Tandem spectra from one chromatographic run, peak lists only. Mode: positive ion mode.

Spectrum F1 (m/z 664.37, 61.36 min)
495.2814	2
496.2843	3
551.2350	13
552.3392	39
607.4577	26
608.3138	100
626.9896	1

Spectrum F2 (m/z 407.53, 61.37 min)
116.8951	4
195.0586	100
213.0693	5
293.0663	6
295.0312	6
346.9076	60
348.1396	6
351.2130	23
360.9824	17
364.2914	12
371.0512	4
388.3992	10
389.0326	41
390.1016	17

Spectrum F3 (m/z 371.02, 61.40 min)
116.8463	2
133.0611	4
177.1160	5
194.9245	20
221.0766	2
237.0756	2
252.9530	1
268.9377	4
283.1617	2
294.9584	6
310.9911	19
327.2282	2
328.9943	100
353.0528	13

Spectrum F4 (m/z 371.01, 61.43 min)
116.8945	3
195.0297	38
203.0094	3
234.9276	2
237.0449	3
252.8394	3
268.8666	7
286.9940	2
294.9446	12
310.9583	27
314.1375	2
324.3190	3
328.9258	100
352.9875	26

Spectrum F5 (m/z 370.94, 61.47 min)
116.9806	3
160.9572	1
195.0615	31
203.0364	2
237.1415	2
252.8534	2
268.9286	9
287.0007	1
295.0187	11
310.9594	22
329.0173	100
353.0650	18

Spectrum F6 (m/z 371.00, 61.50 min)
116.9959	2
132.9698	7
177.0594	7
194.9178	16
202.9542	2
252.9386	2
268.9233	4
283.1629	5
286.9328	2
295.0463	6
311.0206	21
327.2133	3
329.0662	100
352.9890	14

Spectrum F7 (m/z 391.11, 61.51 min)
112.9814	7
148.9169	100
166.9309	27
278.9980	36
371.9587	13
373.0688	1

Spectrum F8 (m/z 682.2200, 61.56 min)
486.8619	2
626.9625	12
627.9738	2
628.9372	1
644.7476	4
663.4716	17
664.3539	100

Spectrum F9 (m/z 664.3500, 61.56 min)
495.3174	1
496.2758	3
551.2623	15
552.2292	41
607.5206	36
608.3455	100
626.8947	1

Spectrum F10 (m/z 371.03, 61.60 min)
116.9219	2
133.0851	5
177.0517	3
195.0217	19
236.9989	2
252.8327	1
268.9625	4
283.2043	2
287.0165	1
295.0201	6
310.9583	22
327.3414	2
328.9671	100
352.9846	12

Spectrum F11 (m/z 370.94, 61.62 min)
116.9657	4
194.9781	41
203.0621	2
235.0249	2
237.0901	2
252.9308	3
268.9898	8
286.8704	2
294.9401	13
310.9678	29
324.2977	3
328.9774	100
353.0235	26
354.0667	2

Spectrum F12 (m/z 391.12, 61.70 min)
112.9806	8
148.9448	100
166.9432	24
259.8042	3
260.7240	9
279.0733	36
371.9811	13
373.1587	1

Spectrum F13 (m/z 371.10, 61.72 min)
116.9940	4
160.9420	2
194.9502	38
203.0232	3
234.9642	2
237.0588	2
252.8374	3
268.9594	8
294.9522	13
310.9619	27
328.9767	100
329.9430	4
352.9892	25
354.0168	2

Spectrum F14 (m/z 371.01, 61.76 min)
116.9499	2
195.0340	30
203.0966	2
237.0990	5
252.9085	3
268.8515	4
287.0074	1
294.9178	9
311.0246	20
312.9435	2
328.9569	100
352.9785	20

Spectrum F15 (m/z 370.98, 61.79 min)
116.9115	2
133.0368	3
177.0957	3
195.0163	20
203.0141	1
236.9746	2
252.8901	2
268.8604	5
283.2507	1
295.0700	5
311.0158	20
327.2165	1
328.9926	100
353.0651	11

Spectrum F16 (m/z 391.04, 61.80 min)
113.0678	6
148.9422	100
167.0128	26
259.7668	2
279.0588	38
371.9844	12
373.0640	1

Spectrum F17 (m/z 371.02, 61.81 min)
116.9443	4
195.0208	41
202.9872	3
235.0479	3
237.0742	3
252.8190	3
268.8230	8
286.9237	3
294.9959	12
311.0405	27
328.9655	100
330.0446	7
352.9651	24
354.0617	3

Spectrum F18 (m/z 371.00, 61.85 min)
116.8809	3
160.9874	2
194.9511	29
203.0543	2
237.0605	4
268.8648	5
286.9305	2
294.9659	9
311.0320	21
312.9644	2
329.0123	100
353.1170	19

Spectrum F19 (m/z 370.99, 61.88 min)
116.9557	1
133.0220	4
177.1348	3
195.0628	19
237.0805	3
252.9220	1
268.9905	4
283.1411	1
286.8174	1
294.9729	6
311.0171	16
327.1987	2
329.0233	100
353.0285	13

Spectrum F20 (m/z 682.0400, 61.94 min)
486.9022	2
626.9544	15
628.0431	3
644.7283	4
663.3546	82
664.3448	100

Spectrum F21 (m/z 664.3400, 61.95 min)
495.2330	3
496.2544	3
551.2354	32
552.2551	34
607.2863	86
608.3011	100

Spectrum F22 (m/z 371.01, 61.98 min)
116.9642	2
133.0940	3
177.0079	2
195.0253	20
203.0163	2
237.0630	2
252.9229	2
268.9875	4
283.1874	1
286.9962	1
294.9211	6
311.0168	21
328.9551	100
352.9721	13

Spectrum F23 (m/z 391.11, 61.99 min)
112.9756	7
148.9290	100
166.9908	27
279.0544	39
371.9740	13
373.1242	1

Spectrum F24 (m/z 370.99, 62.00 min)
116.9359	4
194.9816	38
203.0178	3
237.0098	3
252.8347	3
268.8756	9
286.9782	2
295.0220	12
310.9915	26
325.3442	2
328.9775	100
330.0232	4
352.9331	26
354.0754	2

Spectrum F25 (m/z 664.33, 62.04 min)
495.2242	1
496.2615	3
551.2852	14
552.2720	33
607.3060	30
608.2883	100
626.8946	2

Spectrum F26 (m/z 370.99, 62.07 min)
119.0716	3
133.0928	27
177.1371	11
195.0763	20
220.9837	4
237.0292	3
265.0166	4
283.2012	8
294.9487	4
311.0248	16
327.2224	9
329.0032	100
351.0311	4
352.9547	15

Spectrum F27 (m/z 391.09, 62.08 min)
113.0092	7
148.9320	100
166.9842	27
259.7634	2
260.7311	11
278.9724	38
371.9955	15
373.0721	2

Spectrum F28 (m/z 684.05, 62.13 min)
267.0356	6
340.9926	47
341.9935	6
355.0279	20
358.6548	5
429.0126	100
430.0577	10
488.8837	4
626.9417	8
628.9474	15
629.9509	4
664.8237	4
665.4543	16
666.4378	14

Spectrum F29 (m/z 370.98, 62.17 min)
116.9316	2
133.0743	3
177.0196	2
194.9644	22
203.0829	2
237.0503	3
252.9807	2
268.8989	4
283.1500	1
286.9583	1
295.0490	5
311.0327	19
328.9298	100
352.9951	14

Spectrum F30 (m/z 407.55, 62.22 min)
116.9546	7
165.0458	7
195.0145	100
213.1823	8
293.0207	6
346.9251	69
347.9930	7
351.3117	16
360.8844	9
364.9636	6
370.9395	7
388.1734	11
389.0311	36
389.9885	12

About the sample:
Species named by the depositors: Uncultured marine microbial community
Mass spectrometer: LTQ
Setting: water column depth 140 m
Material: marine particulate organic matter
Extract: intact polar lipids
Method: positive ionization, LTQ
Title: Intact Polar Lipids from Marine Particulate Org Surface
